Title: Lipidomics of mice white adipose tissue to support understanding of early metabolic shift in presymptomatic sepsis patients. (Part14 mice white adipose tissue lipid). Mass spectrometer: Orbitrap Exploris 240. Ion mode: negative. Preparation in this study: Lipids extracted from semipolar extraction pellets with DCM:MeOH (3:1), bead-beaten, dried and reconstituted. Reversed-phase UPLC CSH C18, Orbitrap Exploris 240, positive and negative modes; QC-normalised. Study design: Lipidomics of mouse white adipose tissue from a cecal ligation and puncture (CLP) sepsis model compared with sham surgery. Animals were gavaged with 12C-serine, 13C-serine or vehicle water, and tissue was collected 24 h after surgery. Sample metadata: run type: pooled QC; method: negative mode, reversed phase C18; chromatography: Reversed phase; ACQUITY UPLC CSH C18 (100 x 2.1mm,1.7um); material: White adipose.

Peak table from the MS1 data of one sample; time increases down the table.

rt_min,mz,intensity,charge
10.51,1140.082,5.1e5,-
10.51,242.056,4.9e5,-
10.51,1121.136,4.5e5,-
10.52,1144.084,8.5e5,1
10.52,952.144,8.1e5,-
10.52,951.143,8.1e5,-
10.52,1056.247,6.0e5,-
10.53,1174.151,3.2e5,-
10.54,1143.085,7.4e5,-
10.54,1129.113,4.0e5,1
10.54,878.215,3.2e5,-
10.54,505.051,3.0e5,-
10.55,1072.150,4.2e5,-
10.55,1101.212,3.7e5,-
10.56,597.099,1.8e6,1
10.58,641.107,1.1e6,1
10.58,1175.161,4.1e5,-
10.59,596.101,2.0e6,-
10.60,1099.214,2.1e6,1
10.60,792.553,6.4e5,-
10.60,801.126,4.7e5,1
10.60,892.177,4.1e5,-
10.60,1103.118,3.1e5,-
10.61,1119.137,1.5e6,-
10.63,1128.174,8.0e5,-
10.63,793.557,4.0e5,-
10.65,875.145,1.6e6,1
10.65,584.526,6.6e5,1
10.65,1080.190,3.5e5,-
10.66,1011.200,1.7e6,1
10.66,803.104,1.2e6,1
10.68,806.104,4.2e5,-
10.70,1003.168,3.2e5,1
10.70,789.584,2.8e5,-
10.71,1138.064,6.5e5,1
10.71,1136.064,4.8e5,1
10.72,1147.092,4.8e5,1
10.72,1129.177,4.7e5,-
10.75,1146.090,5.4e5,-
10.75,788.581,5.3e5,-
10.83,1191.098,3.3e5,1
10.84,210.950,4.5e5,-
10.85,705.512,1.5e6,1
10.86,764.581,4.2e5,1
10.86,796.398,2.8e5,1
10.87,743.139,2.9e6,1
10.87,891.176,1.9e6,1
10.87,776.341,1.4e6,1
10.87,801.126,1.3e6,1
10.87,786.369,9.8e5,-
10.87,788.367,6.6e5,1
10.87,780.336,5.2e5,1
10.88,1136.131,4.6e5,1
10.90,1131.133,2.2e6,1
10.90,810.526,6.0e5,1
10.90,818.591,5.8e5,1
10.90,935.111,4.6e5,1
10.90,1200.120,4.5e5,1
10.90,787.373,4.3e5,-
10.90,877.214,4.2e5,-
10.90,1177.173,4.1e5,1
10.90,704.515,3.6e5,-
10.91,953.122,2.8e6,1
10.91,777.473,6.7e5,1
10.91,779.341,6.0e5,-
10.91,872.497,4.0e5,-
10.91,773.500,3.1e5,-
10.92,856.607,5.8e5,-
10.92,256.955,3.9e5,-
10.93,1199.120,4.4e5,-
10.95,879.212,2.9e5,-
10.96,857.610,3.3e5,1
10.98,750.544,2.3e6,1
10.98,1063.136,5.3e5,1
10.98,1088.159,5.1e5,1
10.98,1062.138,4.2e5,-
10.99,1139.154,8.2e5,1
10.99,1061.138,3.9e5,-
10.99,1143.156,3.0e5,1
11.00,774.544,1.6e6,1
11.01,206.973,2.9e6,1
11.01,249.978,9.0e5,-
11.01,352.853,4.9e5,-
11.01,1040.120,4.8e5,1
11.01,1050.148,4.4e5,1
11.01,225.897,4.3e5,-
11.01,239.949,4.3e5,-
11.01,221.025,4.0e5,-
11.01,1142.085,3.7e5,1
11.01,1170.085,3.4e5,1
11.01,231.932,3.4e5,-
11.02,1160.055,3.7e5,-
11.05,1162.055,4.8e5,1
11.05,1161.056,3.8e5,-
11.13,983.205,5.2e5,1
11.16,1206.061,4.2e5,1
11.17,1198.030,1.0e6,1
11.17,1196.031,7.2e5,1
11.18,1187.136,3.6e5,1
11.31,1071.169,1.6e6,1
11.35,976.020,5.7e5,1
11.35,674.513,3.0e5,1
11.36,1006.105,7.4e5,1
11.36,1010.130,6.1e5,1
11.37,1002.098,3.1e5,1
11.37,1070.114,2.8e5,1
11.38,986.049,2.8e6,1
11.38,996.077,2.4e6,1
11.38,977.153,1.8e6,1
11.38,978.018,8.9e5,1
11.38,1080.142,3.2e5,1
11.39,861.184,7.7e5,1
11.40,949.159,4.6e5,-
11.42,815.178,6.7e5,1
11.42,950.160,4.4e5,1
11.65,768.515,3.2e5,-
11.65,1131.131,2.9e5,-
11.67,953.121,5.8e5,-
11.68,221.842,5.0e5,-
11.68,1139.154,4.0e5,1
11.68,1152.026,3.2e5,-
11.68,1063.137,3.0e5,1
11.69,1132.134,3.3e5,1
11.70,954.122,5.1e5,-
11.70,844.607,4.7e5,-
11.72,1188.001,2.8e5,1
11.75,768.555,4.7e5,1
11.77,215.868,4.1e5,-
11.78,1196.031,4.5e5,1
11.78,955.121,4.5e5,1
11.79,1198.029,6.9e5,1
11.79,207.837,5.3e5,-
11.79,1208.058,3.8e5,1
11.80,205.840,5.0e5,-
11.80,1206.059,3.0e5,1
11.83,1071.168,4.3e5,1
11.86,219.845,6.9e5,-
11.87,1116.213,6.1e5,1
11.87,1115.212,5.3e5,-
11.87,1252.105,2.8e5,-
11.88,1229.204,3.9e5,1
11.88,818.531,3.7e5,1
11.88,1153.186,3.0e5,1
11.89,1161.218,3.1e5,1
11.92,1172.218,2.8e5,1
11.96,1146.100,3.0e5,1
11.97,1057.224,6.3e5,1
11.99,803.628,8.0e5,1
12.01,726.544,5.1e5,1
12.02,1083.193,4.2e5,1
12.03,776.559,3.3e5,-
12.05,1028.184,1.3e6,1
12.05,1001.171,1.0e6,-
12.05,1093.059,9.8e5,1
12.05,875.144,6.3e5,1
12.05,1099.179,3.1e5,1
12.05,878.134,2.9e5,-
12.06,965.195,2.2e6,1
12.06,1100.090,1.6e6,1
12.06,893.155,1.6e6,1
12.06,1079.188,1.4e6,1
12.06,1002.172,1.0e6,-
12.06,803.104,3.6e5,1
12.08,1102.088,2.0e6,1
12.08,1127.169,1.1e6,1
12.08,1090.060,8.9e5,1
12.08,1110.122,7.2e5,1
12.09,1138.063,1.5e6,1
12.09,1003.170,1.3e6,1
12.09,1092.058,1.2e6,-
12.09,1128.037,6.0e5,1
12.09,1095.057,5.0e5,1
12.09,1126.035,4.2e5,1
12.09,877.138,4.1e5,-
12.10,1136.065,1.1e6,1
12.13,806.591,7.2e5,1
12.13,1070.110,3.5e5,1
12.15,1062.066,3.8e5,1
12.15,1060.068,2.8e5,1
12.18,1197.031,4.1e5,-
12.21,1198.028,6.3e5,1
12.22,1196.030,3.8e5,-
12.26,1115.212,5.7e5,1
12.26,1161.219,5.1e5,1
12.26,1252.104,4.9e5,1
12.26,1240.076,3.8e5,1
12.27,1242.076,5.7e5,1
12.27,1229.204,4.3e5,1
12.27,1153.187,3.8e5,-
12.28,1250.106,3.5e5,1
12.28,1152.188,2.9e5,-
12.35,726.325,4.4e5,1
12.45,1051.117,3.5e5,-
12.47,855.659,9.2e5,1
12.47,726.544,6.3e5,1
12.49,1106.138,4.1e5,1
12.49,1131.132,3.8e5,1
12.50,1038.230,2.2e6,-
12.51,1064.187,1.9e6,1
12.51,964.270,4.9e5,1
